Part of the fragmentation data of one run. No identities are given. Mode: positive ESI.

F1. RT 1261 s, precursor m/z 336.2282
<pre>
1) (60.0585 22)
2) (174.9476 7)
3) (178.9810 8)
4) (207.0632 7)
5) (214.0411 8)
6) (216.0584 16)
7) (273.2099 6)
8) (277.0651 14)
9) (279.0148 11)
10) (292.0899 8)
11) (301.2133 6)
12) (319.2206 6)
13) (321.0960 14)
14) (336.2304 100)
</pre>

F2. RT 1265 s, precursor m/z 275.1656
<pre>
1) (158.9750 54)
2) (160.9868 57)
3) (188.0177 76)
4) (188.9822 45)
5) (213.1768 37)
6) (217.1553 38)
7) (229.0206 40)
8) (229.1559 58)
9) (234.0183 100)
10) (257.0857 34)
11) (257.1241 59)
12) (257.1903 42)
13) (257.2173 36)
14) (257.2256 45)
</pre>

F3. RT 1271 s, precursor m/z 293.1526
<pre>
1) (181.0485 5)
2) (191.1060 7)
3) (195.1002 3)
4) (209.1165 22)
5) (217.1414 3)
6) (219.1010 11)
7) (237.1124 100)
8) (265.1837 8)
9) (275.2000 14)
</pre>

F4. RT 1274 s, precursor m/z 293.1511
<pre>
1) (149.0222 4)
2) (189.9883 4)
3) (191.1071 5)
4) (205.1394 5)
5) (209.1184 8)
6) (219.1430 4)
7) (219.1597 4)
8) (219.1751 7)
9) (237.1112 48)
10) (265.1718 4)
11) (275.1555 6)
12) (275.2007 16)
13) (276.1685 4)
14) (293.1534 100)
</pre>

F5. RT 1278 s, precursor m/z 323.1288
<pre>
1) (193.0655 30)
2) (221.0983 8)
3) (233.0607 11)
4) (235.1438 4)
5) (259.0808 10)
6) (267.1534 14)
7) (273.1859 5)
8) (274.1469 4)
9) (277.0861 100)
10) (277.2162 5)
11) (305.1547 6)
12) (305.2461 8)
13) (306.1823 6)
14) (323.1294 7)
</pre>

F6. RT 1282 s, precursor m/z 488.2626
<pre>
1) (119.0865 78)
2) (135.0852 4)
3) (175.0644 5)
4) (309.1275 6)
5) (309.1479 4)
6) (388.2025 4)
7) (396.1218 3)
8) (443.2110 100)
</pre>

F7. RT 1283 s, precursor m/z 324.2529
<pre>
1) (123.1165 12)
2) (134.0407 22)
3) (149.0225 28)
4) (235.1710 38)
5) (236.1733 100)
6) (277.0813 46)
7) (278.0750 15)
8) (278.0886 29)
9) (278.1022 18)
10) (279.0946 18)
11) (306.1603 38)
12) (306.2381 10)
13) (307.1906 29)
14) (307.2339 10)
</pre>

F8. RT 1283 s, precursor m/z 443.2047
<pre>
1) (91.0570 3)
2) (119.0856 100)
3) (243.0964 3)
4) (251.1571 7)
5) (425.1472 3)
</pre>

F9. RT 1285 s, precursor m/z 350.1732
<pre>
1) (123.1149 2)
2) (124.1129 8)
3) (136.0524 58)
4) (162.0672 2)
5) (218.1297 4)
6) (256.1524 14)
7) (350.1728 100)
</pre>

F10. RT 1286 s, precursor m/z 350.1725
<pre>
1) (123.1161 3)
2) (124.1125 8)
3) (136.0525 62)
4) (162.0670 3)
5) (218.1272 2)
6) (256.1549 13)
7) (286.1721 2)
8) (350.1740 100)
</pre>

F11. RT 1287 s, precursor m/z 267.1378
<pre>
1) (91.0549 4)
2) (145.0990 5)
3) (189.0889 6)
4) (207.1751 21)
5) (217.1437 5)
6) (218.1400 5)
7) (219.1406 100)
8) (220.1558 6)
9) (221.1558 86)
10) (235.1762 6)
11) (247.1717 29)
12) (249.1270 26)
13) (249.1905 22)
14) (267.1377 84)
</pre>

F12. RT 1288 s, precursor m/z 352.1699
<pre>
1) (123.1134 3)
2) (124.1121 8)
3) (136.0514 4)
4) (137.0515 2)
5) (138.0487 51)
6) (164.0632 3)
7) (220.1247 3)
8) (256.1508 12)
9) (352.1722 100)
</pre>

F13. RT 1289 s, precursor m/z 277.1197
<pre>
1) (75.0283 5)
2) (91.0546 4)
3) (117.0732 28)
4) (217.1406 100)
5) (219.1569 60)
6) (277.1208 7)
</pre>

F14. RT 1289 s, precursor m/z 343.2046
<pre>
1) (121.0105 9)
2) (163.0779 10)
3) (203.0890 68)
4) (255.2611 10)
5) (285.1678 100)
6) (303.1806 4)
7) (325.2196 4)
</pre>

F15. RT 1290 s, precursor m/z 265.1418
<pre>
1) (91.0550 3)
2) (149.0229 8)
3) (217.1411 100)
4) (219.1565 83)
5) (245.1721 26)
6) (247.1873 16)
</pre>

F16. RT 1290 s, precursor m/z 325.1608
<pre>
1) (145.0435 2)
2) (217.1430 7)
3) (219.1515 24)
4) (237.1719 1)
5) (247.1760 2)
6) (261.0928 3)
7) (265.2055 3)
8) (269.1307 5)
9) (279.2221 3)
10) (307.1166 2)
11) (307.1896 2)
12) (307.2128 13)
13) (325.1652 100)
</pre>

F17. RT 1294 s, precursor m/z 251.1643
<pre>
1) (120.0600 55)
2) (133.0661 11)
3) (139.0388 34)
4) (149.0257 17)
5) (152.0517 17)
6) (162.1062 15)
7) (163.0760 31)
8) (177.0586 13)
9) (178.0992 54)
10) (217.1439 14)
11) (219.1597 34)
12) (233.1367 15)
13) (235.1281 8)
14) (251.1614 100)
</pre>

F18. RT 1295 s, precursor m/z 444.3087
<pre>
1) (101.0971 6)
2) (199.0724 44)
3) (243.0979 4)
4) (299.1592 89)
5) (315.1779 40)
6) (399.2529 100)
7) (427.3102 22)
</pre>

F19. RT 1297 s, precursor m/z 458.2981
<pre>
1) (60.0586 100)
</pre>

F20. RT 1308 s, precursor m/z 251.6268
<pre>
1) (57.0736 17)
2) (120.0569 28)
3) (121.0264 18)
4) (133.1031 28)
5) (139.0387 60)
6) (163.0782 16)
7) (187.0846 17)
8) (202.0972 100)
9) (208.1038 46)
10) (211.0988 28)
11) (217.1386 47)
12) (219.1622 47)
13) (234.0208 32)
14) (247.0740 45)
</pre>

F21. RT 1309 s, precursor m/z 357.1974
<pre>
1) (115.0398 15)
2) (213.1917 5)
3) (229.0251 9)
4) (265.0841 7)
5) (268.9999 13)
6) (275.0375 15)
7) (293.0398 5)
8) (299.1616 82)
9) (316.0590 5)
10) (316.0779 5)
11) (339.2541 9)
12) (339.3022 7)
13) (341.0201 5)
14) (357.1964 100)
</pre>

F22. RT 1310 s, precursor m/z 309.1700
<pre>
1) (161.0968 100)
2) (203.1073 55)
3) (217.1407 4)
4) (219.1442 44)
5) (220.1732 4)
6) (221.1190 17)
7) (221.1578 42)
8) (247.1791 10)
9) (249.1879 4)
10) (249.1991 3)
11) (267.2014 16)
12) (272.8725 6)
13) (291.1980 5)
14) (291.2395 6)
</pre>

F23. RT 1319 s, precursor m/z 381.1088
<pre>
1) (185.0944 100)
2) (241.1459 17)
3) (293.1644 12)
4) (323.2241 32)
5) (335.1070 7)
6) (363.2995 48)
</pre>

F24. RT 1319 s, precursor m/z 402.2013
<pre>
1) (60.0579 100)
2) (202.1158 12)
3) (361.1855 50)
</pre>

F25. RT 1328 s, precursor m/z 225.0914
<pre>
1) (105.0351 8)
2) (123.0030 5)
3) (138.9624 2)
4) (138.9731 2)
5) (147.0474 8)
6) (149.1403 2)
7) (151.0345 6)
8) (155.0726 2)
9) (179.0658 6)
10) (182.9754 2)
11) (183.0990 5)
12) (183.9607 13)
13) (209.0284 18)
14) (225.0915 100)
</pre>

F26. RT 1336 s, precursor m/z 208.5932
<pre>
1) (57.0763 48)
2) (58.0750 19)
3) (160.9903 54)
4) (188.0788 25)
5) (190.1670 25)
6) (204.9841 100)
</pre>

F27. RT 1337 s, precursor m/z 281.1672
<pre>
1) (123.0440 7)
2) (149.0223 64)
3) (150.0266 67)
4) (151.0296 100)
5) (151.0532 5)
6) (206.1058 4)
7) (207.0931 19)
</pre>

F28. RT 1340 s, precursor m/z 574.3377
<pre>
1) (89.0602 9)
2) (133.0860 16)
3) (149.0239 100)
4) (165.0906 6)
5) (177.1127 6)
6) (178.1136 4)
7) (205.0865 60)
8) (247.2065 12)
9) (248.2090 13)
10) (279.1607 17)
11) (291.2330 17)
12) (292.2348 29)
13) (403.2328 4)
14) (529.3697 10)
</pre>

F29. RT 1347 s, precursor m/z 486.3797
<pre>
1) (133.0846 11)
2) (165.0917 21)
3) (166.0927 12)
4) (177.1162 9)
5) (209.1290 16)
6) (248.2037 10)
7) (291.2214 13)
8) (291.2415 10)
9) (292.2350 27)
10) (315.1812 39)
11) (353.1263 14)
12) (360.2103 23)
13) (441.3290 25)
14) (486.3750 100)
</pre>

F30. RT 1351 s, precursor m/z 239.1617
<pre>
1) (111.0479 1)
2) (133.0679 1)
3) (151.0333 1)
4) (161.0569 1)
5) (161.0784 2)
6) (163.0730 1)
7) (193.0464 6)
8) (197.0846 1)
9) (221.1827 4)
10) (239.1615 100)
</pre>

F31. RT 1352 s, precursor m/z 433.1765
<pre>
1) (119.0839 100)
2) (135.0813 8)
3) (173.1311 11)
4) (255.2152 6)
5) (327.2258 3)
6) (351.1327 16)
7) (351.1520 9)
8) (369.1524 6)
9) (433.1798 15)
</pre>

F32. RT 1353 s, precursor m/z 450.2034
<pre>
1) (119.0845 100)
2) (135.0805 13)
3) (165.0293 8)
4) (173.1323 26)
5) (255.2075 13)
6) (255.2173 11)
7) (299.1029 28)
8) (327.2510 26)
9) (346.0258 4)
10) (351.1316 15)
11) (351.1578 5)
12) (409.1511 7)
13) (433.1713 61)
14) (433.2013 14)
</pre>

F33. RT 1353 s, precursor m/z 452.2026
<pre>
1) (119.0868 100)
2) (135.0840 8)
3) (239.1592 7)
4) (353.1322 24)
5) (370.1045 9)
6) (411.1307 45)
7) (411.1545 14)
8) (435.1673 83)
9) (435.2050 10)
</pre>

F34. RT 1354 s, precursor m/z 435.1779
<pre>
1) (119.0865 100)
2) (120.0866 7)
3) (353.1358 16)
4) (435.1729 13)
</pre>

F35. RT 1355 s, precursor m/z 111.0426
<pre>
1) (54.9942 6)
2) (55.0589 21)
3) (69.0718 99)
4) (69.9944 13)
5) (83.9976 5)
6) (93.0647 8)
7) (93.0728 13)
8) (111.0430 100)
</pre>

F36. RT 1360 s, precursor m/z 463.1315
<pre>
1) (113.0632 11)
2) (207.0360 20)
3) (223.0630 65)
4) (266.9961 24)
5) (281.0527 100)
6) (297.0887 18)
7) (299.0657 8)
8) (341.0237 27)
9) (342.0141 34)
10) (342.0338 14)
11) (355.0661 43)
12) (376.1877 18)
13) (385.8242 14)
14) (430.0892 39)
</pre>

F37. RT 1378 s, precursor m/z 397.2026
<pre>
1) (101.0245 10)
2) (119.0849 19)
3) (133.0633 39)
4) (133.1020 7)
5) (135.0804 42)
6) (149.0948 8)
7) (161.0964 14)
8) (171.1146 12)
9) (199.1117 13)
10) (207.1016 100)
11) (217.1192 8)
12) (263.1272 30)
13) (351.1288 30)
14) (397.1969 61)
</pre>

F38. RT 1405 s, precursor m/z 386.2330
<pre>
1) (119.0851 100)
2) (135.0827 10)
3) (207.0318 4)
4) (208.0367 11)
5) (221.0960 5)
6) (235.1366 18)
7) (281.0477 9)
8) (282.0526 27)
9) (282.0798 5)
10) (309.1674 7)
11) (337.1923 4)
12) (344.1704 8)
13) (369.2085 80)
14) (369.2364 9)
</pre>

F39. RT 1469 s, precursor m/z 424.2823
<pre>
1) (96.9937 17)
2) (219.0669 14)
3) (222.1431 14)
4) (237.1463 97)
5) (239.1493 14)
6) (266.1479 30)
7) (266.1734 15)
8) (279.2206 10)
9) (295.2010 100)
10) (295.2309 16)
11) (337.1878 34)
12) (337.2538 11)
13) (337.2707 6)
14) (424.2816 57)
</pre>

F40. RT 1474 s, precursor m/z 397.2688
<pre>
1) (157.0313 13)
2) (309.1874 25)
3) (309.2122 25)
4) (310.1805 12)
5) (311.1821 39)
6) (315.1611 100)
7) (323.2157 57)
8) (339.1707 6)
</pre>

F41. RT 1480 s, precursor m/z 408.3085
<pre>
1) (81.0204 13)
2) (94.0273 6)
3) (150.0843 7)
4) (164.1067 8)
5) (178.1224 6)
6) (192.1337 8)
7) (206.1561 12)
8) (220.1639 14)
9) (221.1773 52)
10) (236.1633 9)
11) (248.1600 8)
12) (250.1780 100)
13) (266.1726 19)
14) (362.3022 23)
</pre>

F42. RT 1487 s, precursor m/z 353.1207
<pre>
1) (57.0731 4)
2) (116.0536 31)
3) (172.1162 100)
4) (204.0922 43)
</pre>

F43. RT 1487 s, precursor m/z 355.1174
<pre>
1) (59.9931 8)
2) (73.0504 9)
3) (116.0525 23)
4) (118.0512 9)
5) (172.1165 80)
6) (174.1109 30)
7) (204.0905 11)
8) (206.0818 21)
9) (254.8671 8)
10) (266.9980 100)
11) (268.9898 8)
12) (281.0509 7)
13) (285.0150 8)
14) (355.1148 23)
</pre>

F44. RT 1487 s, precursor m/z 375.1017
<pre>
1) (73.0441 4)
2) (113.0583 9)
3) (171.0147 30)
4) (172.1155 28)
5) (227.0784 88)
6) (269.0090 5)
7) (270.0051 13)
8) (270.9727 4)
9) (270.9946 25)
10) (289.0051 6)
11) (317.1543 4)
12) (357.0719 7)
13) (357.0907 4)
14) (359.0676 100)
</pre>

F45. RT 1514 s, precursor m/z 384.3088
<pre>
1) (60.0561 22)
2) (135.1199 20)
3) (161.0949 50)
4) (177.0888 15)
5) (197.1232 8)
6) (234.1802 17)
7) (249.1852 63)
8) (296.1852 10)
9) (296.2071 10)
10) (343.1254 21)
11) (349.2997 42)
12) (366.2968 33)
13) (367.3255 49)
14) (384.3044 100)
</pre>

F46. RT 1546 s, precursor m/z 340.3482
<pre>
1) (95.0823 1)
2) (136.1203 1)
3) (153.1282 2)
4) (180.1781 1)
5) (194.1963 2)
6) (256.2542 1)
7) (305.2899 1)
8) (305.3115 13)
9) (321.3160 3)
10) (322.3183 3)
11) (323.3184 13)
12) (323.3484 4)
13) (338.3572 10)
14) (340.3484 100)
</pre>

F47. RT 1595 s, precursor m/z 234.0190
<pre>
1) (111.1166 25)
2) (129.1297 16)
3) (146.9720 11)
4) (158.9733 35)
5) (160.9517 15)
6) (160.9899 15)
7) (187.9935 10)
8) (188.0116 14)
9) (188.9837 100)
10) (192.9778 23)
11) (199.1682 26)
12) (217.1080 59)
13) (217.1771 21)
14) (234.0166 21)
</pre>

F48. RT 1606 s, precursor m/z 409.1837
<pre>
1) (57.0725 3)
2) (116.0528 17)
3) (172.1156 100)
4) (204.0882 29)
</pre>

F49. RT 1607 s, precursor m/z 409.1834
<pre>
1) (116.0538 13)
2) (172.1148 100)
3) (204.0887 28)
</pre>

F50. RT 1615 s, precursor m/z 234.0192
<pre>
1) (69.0697 13)
2) (111.0426 10)
3) (111.1194 51)
4) (129.1289 66)
5) (136.9587 15)
6) (146.9751 14)
7) (158.9791 29)
8) (188.0991 15)
9) (188.9746 13)
10) (188.9861 51)
11) (199.1699 38)
12) (217.1064 100)
13) (217.1266 9)
14) (217.1785 9)
</pre>

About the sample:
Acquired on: TripleTOF 5600
Method: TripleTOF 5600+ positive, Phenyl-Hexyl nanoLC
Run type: pooled QC
Dataset: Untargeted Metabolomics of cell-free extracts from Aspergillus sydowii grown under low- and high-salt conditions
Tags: untargeted metabolomics, exometabolome, aspergillus
